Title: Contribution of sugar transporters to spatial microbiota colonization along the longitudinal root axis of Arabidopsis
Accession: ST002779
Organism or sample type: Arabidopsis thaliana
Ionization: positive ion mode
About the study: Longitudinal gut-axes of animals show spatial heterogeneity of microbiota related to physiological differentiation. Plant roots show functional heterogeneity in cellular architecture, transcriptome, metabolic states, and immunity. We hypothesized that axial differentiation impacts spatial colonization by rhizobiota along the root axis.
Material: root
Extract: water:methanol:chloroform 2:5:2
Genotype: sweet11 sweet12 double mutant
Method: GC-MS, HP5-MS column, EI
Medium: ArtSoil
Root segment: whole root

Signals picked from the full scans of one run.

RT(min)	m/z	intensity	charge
21.99	291.1	1.4e3	-
21.99	344.0	1.4e3	-
21.99	307.1	1.3e3	-
21.99	333.0	1.3e3	1
22.14	203.0	1.6e3	-
22.15	354.2	8.4e3	-
22.15	361.1	5.4e3	1
22.15	271.1	2.4e3	1
22.15	243.1	2.3e3	-
22.15	323.0	1.7e3	-
22.15	72.0	1.6e3	-
22.15	450.2	1.5e3	-
22.15	491.0	1.4e3	-
22.15	270.0	1.4e3	-
22.15	265.0	1.0e4	1
22.15	325.0	8.4e3	1
22.15	205.0	7.5e3	-
22.15	145.0	4.9e3	-
22.15	206.1	4.4e3	-
22.15	280.1	4.3e3	-
22.15	461.0	3.8e3	1
22.15	219.1	3.4e3	-
22.15	413.0	3.1e3	-
22.15	340.0	2.8e3	-
22.15	578.2	2.6e3	-
22.15	235.0	2.2e3	-
22.15	384.9	1.9e3	1
22.15	487.0	1.8e3	1
22.15	579.1	1.8e3	1
22.15	462.9	1.4e3	1
22.15	329.9	1.2e3	-
22.15	370.1	1.0e4	-
22.15	279.1	7.7e3	-
22.15	339.0	6.8e3	-
22.15	371.1	6.0e3	1
22.15	417.0	5.0e3	1
22.15	403.0	4.5e3	1
22.15	475.0	4.3e3	1
22.15	577.1	4.0e3	-
22.15	353.1	3.2e3	-
22.15	251.0	2.8e3	-
22.15	87.0	2.4e3	-
22.15	459.0	2.3e3	-
22.15	535.0	2.2e3	1
22.15	414.0	1.8e3	-
22.15	443.1	1.8e3	-
22.15	225.0	1.7e3	1
22.15	477.0	1.6e3	1
22.15	563.1	1.6e3	1
22.15	383.0	1.3e3	-
22.15	345.0	1.3e3	-
22.16	399.0	5.4e3	1
22.16	489.1	4.6e3	1
22.16	285.0	2.2e3	1
22.16	319.1	1.7e3	-
22.16	473.0	1.7e3	1
22.18	315.1	5.3e3	1
22.18	258.1	2.0e3	-
22.19	169.0	4.4e3	-
22.19	230.1	3.0e3	-
22.19	183.1	1.5e3	-
22.19	299.0	2.6e3	1
22.19	236.0	1.3e3	-
22.22	257.0	1.7e3	-
22.27	156.0	1.9e3	-
22.31	107.0	1.3e3	-
22.38	82.1	1.3e3	-
22.39	315.1	2.1e3	-
22.39	121.0	1.4e3	-
22.40	183.1	1.4e3	-
22.52	104.0	1.4e3	-
22.54	206.1	3.1e3	-
22.60	125.0	2.1e3	-
22.67	99.0	1.6e3	-
22.67	156.9	1.7e3	-
22.67	120.0	1.3e3	-
22.67	134.0	5.7e3	-
22.68	119.0	7.4e3	-
22.68	105.1	4.1e3	-
22.68	219.0	3.6e3	-
22.68	190.0	2.0e3	-
22.68	238.0	1.3e3	-
22.68	220.1	1.6e3	-
22.68	237.0	1.5e3	-
22.68	544.4	1.2e3	-
22.68	236.0	1.8e3	-
22.69	179.0	3.2e3	-
22.72	118.0	1.3e3	-
22.74	63.0	1.5e3	-
22.75	361.1	2.5e3	-
22.75	243.0	1.3e3	-
22.75	169.0	1.6e3	-
22.79	141.0	1.3e3	-
22.87	387.0	1.4e3	-
22.87	339.0	5.4e3	-
22.87	403.0	4.3e3	1
22.87	280.1	4.1e3	-
22.87	285.0	1.8e3	1
22.87	461.9	1.6e3	-
22.87	211.0	1.5e3	-
